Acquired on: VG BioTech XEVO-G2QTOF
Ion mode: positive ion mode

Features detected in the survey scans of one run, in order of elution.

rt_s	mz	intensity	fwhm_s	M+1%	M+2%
248	193.161	7.2e2	1	20	-
248	609.292	6.0e2	2	-	-
248	477.193	6.4e2	6	-	-
249	219.175	7.1e2	5	-	-
249	195.065	7.0e2	3	-	-
249	590.279	1.2e3	2	-	-
249	319.191	1.0e3	3	-	-
249	133.101	1.1e3	5	-	-
249	319.187	7.9e2	2	-	-
249	487.267	6.0e2	4	-	-
249	610.303	6.4e2	5	-	-
249	419.186	6.3e2	3	-	-
249	193.158	8.3e2	4	-	-
249	197.117	9.7e2	4	-	-
250	592.293	1.6e3	4	-	-
250	422.198	1.2e3	3	-	-
250	467.243	7.7e2	2	-	-
250	422.212	6.3e2	2	-	-
250	637.364	6.6e2	2	-	-
252	609.303	6.4e2	2	-	-
252	598.174	1.6e3	3	-	-
252	169.086	9.5e2	5	-	-
252	588.265	9.2e2	3	-	-
252	434.120	9.0e2	1	-	-
252	491.301	6.0e2	3	49	-
252	592.278	6.3e2	1	-	-
252	541.207	7.4e2	2	-	-
252	745.305	1.5e3	3	-	-
252	559.216	8.3e2	2	-	-
252	355.641	6.3e2	2	-	-
252	607.271	7.9e2	1	-	-
252	372.212	6.9e2	2	-	-
252	210.158	5.8e2	1	-	-
252	459.305	5.4e2	1	-	-
253	441.298	5.9e2	1	-	-
253	364.150	1.3e3	2	35	-
253	626.302	7.7e2	1	-	-
253	506.202	5.8e2	3	-	-
253	746.306	7.0e2	1	-	-
253	211.169	9.9e2	4	-	-
253	504.244	9.7e2	1	-	-
253	339.105	6.6e2	1	-	-
254	627.169	5.9e2	1	-	-
254	145.049	5.5e2	2	-	-
254	339.111	6.7e2	1	-	-
254	480.119	6.1e2	1	-	-
254	442.265	1.1e3	1	-	-
254	435.165	9.5e2	2	-	-
254	624.287	1.3e3	1	-	-
254	610.298	9.0e2	1	-	-
254	219.174	7.6e2	3	-	-
255	414.236	1.2e3	1	-	-
255	590.281	1.4e3	4	-	-
255	501.246	6.9e2	1	-	-
255	626.295	9.9e2	3	-	-
255	459.301	8.9e2	1	34	-
255	318.068	7.9e2	3	-	-
255	169.088	6.2e2	1	-	-
255	414.230	8.0e2	0	-	-
255	504.257	6.5e2	2	-	-
255	801.431	5.9e2	3	-	-
255	498.300	6.0e2	2	-	-
255	460.310	6.2e2	3	-	-
255	169.084	6.3e2	1	-	-
255	498.309	6.1e2	1	-	-
255	480.133	6.1e2	1	-	-
255	622.368	1.7e3	3	-	-
255	424.292	1.5e3	3	-	-
255	309.221	1.5e3	3	-	-
255	765.402	7.4e2	1	-	-
255	594.289	7.2e2	1	-	-
256	654.256	8.3e2	2	-	-
256	586.344	6.8e2	2	-	-
256	624.275	7.1e2	2	45	-
256	540.220	6.1e2	2	-	-
256	1149.542	5.9e2	1	-	-
256	227.163	5.7e2	2	-	-
256	119.085	5.5e2	1	-	-
256	665.208	8.8e2	2	-	-
256	784.419	8.3e2	2	-	-
256	622.270	6.6e2	2	-	-
256	565.205	6.7e2	1	-	-
256	169.087	5.8e2	0	-	-
256	951.275	1.3e3	1	-	-
256	374.226	1.1e3	2	-	-
256	251.176	6.8e2	2	-	-
256	450.108	6.0e2	1	-	-
256	225.149	7.1e2	2	-	-
256	574.288	6.5e2	1	-	-
256	639.374	6.2e2	3	-	-
256	540.228	6.0e2	1	-	-
256	501.238	6.0e2	2	-	-
256	212.171	5.7e2	3	-	-
256	167.070	1.7e3	4	-	-
256	437.269	6.2e2	1	-	-
256	299.232	5.8e2	1	-	-
256	585.342	1.8e3	2	-	-
256	328.233	9.8e2	2	-	-
256	606.272	8.4e2	2	50	-
256	672.276	7.1e2	1	48	-
256	133.101	6.9e2	3	-	-
256	387.199	5.5e2	1	-	-
256	175.147	9.3e2	3	-	-
256	207.137	8.0e2	2	22	-
257	312.122	1.2e3	2	-	-
257	337.092	7.8e2	2	-	-
257	485.253	6.4e2	1	-	-
257	1169.407	6.0e2	1	-	-
257	314.138	8.4e2	1	28	-
257	210.161	8.1e2	1	-	-
257	574.278	5.9e2	1	-	-
257	672.256	6.1e2	1	-	-
257	565.213	8.1e2	1	-	-
257	510.212	1.9e3	2	29	-
257	193.158	1.8e3	3	-	-
257	640.273	8.5e2	1	-	-
257	254.156	8.3e2	1	-	-
257	345.238	1.1e3	1	-	-
257	562.195	1.1e3	1	-	-
257	594.292	8.2e2	1	-	-
257	135.116	6.3e2	3	-	-
257	372.197	5.8e2	1	-	-
257	372.209	1.2e3	3	-	-
257	565.204	5.7e2	2	-	-
257	345.253	5.5e2	1	-	-
258	314.138	1.1e3	2	-	-
258	207.139	7.5e2	1	-	-
258	485.246	6.2e2	1	-	-
258	528.221	1.8e3	2	-	-
258	287.126	8.2e2	2	-	-
258	151.111	7.5e2	3	-	-
258	729.297	5.9e2	1	-	-
258	236.143	8.0e2	2	-	-
258	467.243	6.6e2	3	-	-
258	254.152	1.2e3	1	22	-
258	626.300	7.2e2	1	-	-
258	235.165	5.9e2	1	-	-
258	562.199	1.5e3	1	32	14
258	390.284	1.0e3	2	-	-
258	594.298	1.0e3	2	-	-
258	406.205	1.0e3	3	-	-
258	611.290	8.3e2	1	-	-
259	254.156	1.3e3	1	-	-
259	253.180	6.2e2	1	-	-
259	219.174	6.1e2	3	-	-
259	607.285	9.4e2	1	-	-
259	327.226	6.6e2	0	-	-
259	526.208	9.9e2	3	-	-
259	858.386	6.7e2	1	-	-
259	235.170	6.7e2	2	-	-
259	485.253	1.2e3	3	-	-
259	621.356	8.4e2	1	-	-
259	435.251	9.7e2	2	-	-
259	207.066	8.0e2	1	-	-
259	951.276	7.9e2	1	-	-
259	963.276	7.8e2	1	60	-
259	285.187	5.5e2	3	-	-
259	467.237	6.8e2	1	-	-
259	466.185	6.6e2	3	41	-
259	253.181	6.3e2	2	-	-
259	239.179	6.2e2	2	-	-
260	303.123	1.8e3	3	22	-
260	401.159	1.8e3	2	-	-
260	611.319	1.1e3	1	55	-
260	265.108	7.4e2	1	-	-
260	453.262	1.3e3	3	-	-
260	435.256	9.1e2	3	-	-
260	254.152	7.5e2	1	-	-
260	453.277	5.4e2	1	-	-
260	205.086	1.0e3	2	-	-
260	267.174	1.0e3	3	-	-
260	603.345	6.5e2	1	-	-
260	627.303	6.1e2	1	-	-
260	714.276	8.4e2	3	46	-
260	303.235	5.6e2	1	-	-
260	622.276	7.5e2	1	-	-
260	590.277	7.6e2	1	-	-
260	405.193	6.8e2	1	-	-
261	611.300	9.0e2	1	-	-
261	753.328	6.0e2	3	-	-
261	469.262	5.7e2	0	-	-
261	151.075	6.1e2	3	-	-
261	207.066	5.7e2	2	-	-
261	642.291	5.5e2	1	-	-
261	169.086	1.6e3	7	15	-
261	622.267	1.1e3	2	-	-
261	988.470	7.1e2	1	-	-
261	622.257	5.9e2	1	-	-
261	988.500	5.6e2	1	-	-
261	485.253	6.5e2	2	-	-
261	640.281	1.8e3	2	-	-
261	585.346	6.1e2	1	49	-
261	404.191	1.8e3	2	-	-
261	219.175	1.6e3	3	-	-
261	934.281	9.9e2	1	-	-
261	825.432	8.6e2	1	-	-
261	309.222	8.3e2	1	-	-
261	475.219	1.6e3	4	-	-
261	404.187	1.4e3	1	29	-
261	622.277	6.9e2	1	-	-
261	237.186	5.6e2	3	-	-
262	576.273	7.5e2	2	-	-
262	158.963	7.0e2	1	-	-
262	213.185	1.8e3	6	-	-
262	585.236	1.4e3	2	-	-
262	405.280	1.4e3	3	24	-
262	622.373	7.8e2	1	-	-
262	424.296	7.4e2	2	-	-
262	640.267	7.0e2	1	-	-
262	201.164	1.2e3	4	-	-
262	345.245	9.7e2	2	-	-
262	459.311	8.9e2	5	-	-
262	825.427	1.4e3	1	-	-
262	989.491	6.2e2	1	-	-
262	149.132	6.0e2	3	-	-
262	372.209	5.7e2	1	-	-
262	137.096	1.3e3	3	-	-
262	205.074	7.5e2	1	-	-
262	609.299	6.0e2	1	-	-
262	327.233	1.4e3	3	-	-
262	963.275	1.2e3	2	-	-
262	604.356	9.4e2	3	-	-
262	205.069	7.2e2	2	-	-
262	627.294	6.2e2	1	-	-
262	423.290	1.9e3	3	-	-
262	345.133	1.1e3	3	-	-
262	305.248	1.1e3	3	21	-
262	416.265	8.5e2	2	-	-
262	187.060	6.1e2	3	-	-
263	988.486	1.4e3	2	-	-
263	323.258	1.1e3	2	21	-
263	449.109	1.0e3	3	-	-
263	409.162	8.2e2	3	-	-
263	595.168	8.2e2	1	-	-
263	1005.491	7.7e2	1	41	-
263	487.272	6.2e2	1	-	-
263	469.260	9.0e2	2	-	-
263	173.133	8.4e2	4	-	-
263	210.156	7.8e2	1	-	-
263	593.306	5.6e2	1	-	-
263	416.259	9.4e2	2	-	-
263	442.303	8.7e2	1	-	-
263	195.065	8.5e2	3	-	-
263	964.281	6.0e2	1	-	-
263	345.241	8.1e2	1	-	-
263	405.128	7.6e2	3	-	-
263	127.039	6.5e2	5	-	-
263	213.076	8.3e2	3	-	-
263	526.219	8.3e2	1	-	-
263	287.238	7.1e2	3	-	-
263	239.182	6.6e2	1	-	-
263	464.211	5.8e2	4	-	-
263	315.140	5.6e2	1	-	-
264	199.058	5.7e2	1	-	-
264	987.499	1.1e3	0	-	-
264	330.134	7.3e2	3	25	-
264	526.203	5.7e2	1	-	-
264	207.063	5.5e2	2	-	-
264	642.298	8.7e2	1	-	-
264	609.293	1.3e3	3	-	-
264	610.315	7.1e2	1	-	-
264	457.216	6.6e2	1	-	-
264	257.190	1.3e3	2	-	-
264	285.184	7.1e2	2	-	-
264	642.288	1.3e3	1	-	-
264	483.240	1.1e3	2	-	-
264	235.171	6.8e2	1	-	-
265	590.283	7.3e2	0	-	-
265	593.298	9.9e2	2	-	-
265	607.266	8.5e2	1	-	-
265	567.231	7.2e2	1	-	-
265	576.272	1.2e3	4	-	-
265	239.180	7.7e2	1	-	-
265	738.350	1.0e3	3	45	-
265	604.251	6.4e2	1	-	-
265	423.284	6.4e2	0	-	-
265	339.108	1.4e3	12	-	-
266	375.239	9.0e2	3	-	-
266	594.311	6.4e2	2	-	-
266	423.292	7.7e2	1	-	-
266	377.166	5.7e2	3	-	-
266	368.161	6.6e2	2	53	-
266	604.260	1.7e3	3	-	-
266	642.285	6.7e2	1	-	-
266	611.311	6.2e2	1	-	-
266	563.198	5.9e2	1	-	-
266	753.323	8.3e2	3	-	-
266	375.232	5.9e2	3	-	-
266	372.210	5.7e2	1	-	-
266	416.263	6.5e2	2	-	-
266	457.200	7.0e2	3	-	-
266	994.484	6.6e2	1	-	-
267	640.277	1.2e3	3	-	-
267	605.268	5.9e2	2	-	-
267	409.160	8.3e2	2	-	-
267	416.257	5.6e2	1	-	-
267	158.961	8.1e2	10	-	-
267	251.126	7.4e2	3	-	-
267	457.211	6.5e2	1	-	-
267	625.156	6.3e2	3	-	-
267	963.276	1.4e3	2	-	-
267	843.440	6.6e2	2	-	-
267	936.268	5.7e2	1	-	-
267	163.148	5.6e2	2	-	-
267	963.261	8.6e2	2	-	-
267	995.480	5.7e2	1	-	-
267	588.263	7.0e2	2	-	-
267	738.356	6.6e2	1	-	-
267	787.209	5.5e2	3	-	-
267	590.288	7.4e2	1	-	-
267	1170.386	6.4e2	1	-	-
267	423.286	6.1e2	1	-	-
268	610.318	1.2e3	1	-	-
268	622.270	1.2e3	4	-	-
268	213.183	8.0e2	1	-	-
268	207.067	5.8e2	6	-	-
268	173.131	5.7e2	2	-	-
268	642.300	6.8e2	3	-	-
268	314.138	6.4e2	4	-	-
268	225.149	5.5e2	3	-	-
268	594.293	1.2e3	2	-	-
268	963.284	1.1e3	1	-	-
268	471.275	5.7e2	3	-	-
268	625.287	1.3e3	6	-	-
268	1169.398	8.5e2	1	-	-
268	611.306	6.9e2	2	-	-
268	423.293	5.7e2	1	-	-
268	439.286	6.6e2	3	-	-
268	627.307	6.7e2	1	-	-
268	421.276	6.6e2	1	33	-
268	503.261	5.8e2	4	-	-
268	574.283	5.6e2	2	-	-
269	963.265	6.2e2	1	-	-
269	207.138	8.1e2	4	-	-
269	622.263	1.1e3	1	-	-
269	192.146	7.2e2	4	-	-
269	642.289	6.2e2	1	-	-
269	469.258	5.5e2	3	-	-
269	583.223	8.8e2	4	-	-
269	604.253	6.5e2	1	-	-
269	963.277	6.4e2	1	-	-
269	935.258	6.2e2	1	-	-
269	303.232	1.0e3	2	-	-
269	201.165	6.8e2	1	-	-
269	574.276	5.9e2	0	47	-
270	133.101	1.9e3	3	-	-
270	622.273	1.3e3	3	-	-
270	409.159	6.4e2	1	-	-
270	711.274	8.2e2	2	-	-
270	459.306	5.8e2	2	-	-
270	457.295	6.6e2	2	-	-
270	485.250	5.4e2	2	-	-
270	441.299	9.8e2	2	-	-
270	219.172	5.8e2	1	-	-
270	621.288	1.5e3	1	-	-
270	578.305	5.7e2	1	-	-
270	207.139	7.2e2	1	-	-
270	711.270	5.9e2	2	-	-
270	583.212	5.5e2	1	-	-
270	460.226	1.2e3	2	27	-
270	409.166	6.0e2	1	-	-
271	225.150	5.6e2	2	-	-
271	137.096	9.0e2	4	-	-
271	457.301	5.6e2	1	40	-
271	595.305	6.3e2	1	-	-
271	588.253	6.3e2	1	-	-
271	787.212	7.8e2	2	-	-
271	572.267	6.1e2	2	-	-
271	423.291	8.0e2	3	-	-
271	201.164	7.3e2	3	-	-
271	212.174	1.0e3	1	-	-
271	564.304	9.5e2	2	47	-
271	207.068	6.3e2	2	-	-
271	303.233	6.9e2	2	-	-
271	195.065	5.7e2	4	-	-
272	405.284	5.7e2	1	-	-
272	564.299	8.4e2	1	-	-
272	411.179	9.0e2	3	-	-
272	135.117	1.6e3	3	17	-
272	339.109	1.1e3	2	-	-
272	564.201	7.3e2	1	-	-
272	109.101	7.0e2	2	-	-
272	119.085	1.0e3	2	-	-
272	611.312	7.0e2	2	31	-
272	1109.537	1.1e3	1	74	-
272	441.293	6.0e2	1	-	-
272	137.098	5.9e2	1	-	-
272	589.265	1.3e3	1	-	-
272	740.354	6.7e2	2	-	-
272	785.432	5.6e2	1	-	-
273	325.113	7.1e2	2	-	-
273	947.492	6.6e2	1	53	24
273	389.124	1.1e3	2	-	-
273	425.309	7.9e2	2	-	-
273	551.228	6.6e2	1	-	-
273	739.353	1.3e3	3	-	-
273	947.477	9.9e2	1	35	16
273	738.351	1.6e3	2	-	-
273	1109.552	1.0e3	1	-	-
273	1109.513	9.6e2	1	-	-
